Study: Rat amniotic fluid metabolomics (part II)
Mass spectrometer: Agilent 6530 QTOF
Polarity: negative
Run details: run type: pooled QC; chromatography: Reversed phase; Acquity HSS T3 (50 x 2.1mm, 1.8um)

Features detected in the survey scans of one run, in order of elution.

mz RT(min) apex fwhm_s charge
303.084 2.18 1.6e3 5 -
172.998 2.19 4.8e3 15 -
244.998 2.19 2.6e3 15 -
337.064 2.20 1.5e3 4 -
185.042 2.20 1.3e3 8 -
248.963 2.20 1.3e3 4 -
227.053 2.21 3.6e3 14 -
234.983 2.21 1.6e3 8 -
132.867 2.22 1.9e3 37 -
204.087 2.22 1.9e3 11 -
208.972 2.22 1.1e3 5 -
433.122 2.23 1.3e3 8 1
463.104 2.24 1.3e3 4 -
401.112 2.24 1.1e3 12 -
208.968 2.25 1.1e3 9 -
209.066 2.27 1.3e3 15 -
269.086 2.28 9.4e2 4 -
248.962 2.29 1.5e3 6 -
197.021 2.30 1.5e3 8 -
218.985 2.30 1.2e3 7 -
232.920 2.33 1.1e3 6 -
239.076 2.33 1.0e3 5 -
146.982 2.33 3.1e3 4 -
207.053 2.33 1.5e3 9 -
299.069 2.33 1.2e3 4 -
255.232 2.33 1.0e3 27 -
242.943 2.34 3.2e3 31 -
166.928 2.34 1.1e3 11 -
310.930 2.34 1.0e3 4 -
180.972 2.35 2.2e3 35 -
207.931 2.35 9.3e2 38 -
197.024 2.36 1.4e3 6 -
275.055 2.38 3.8e3 8 -
276.081 2.38 2.4e3 5 -
332.078 2.38 1.8e3 3 -
225.058 2.38 1.5e3 3 -
289.944 2.38 3.2e3 11 -
291.942 2.38 1.9e3 10 1
310.002 2.38 1.2e3 4 -
301.054 2.39 1.6e3 4 -
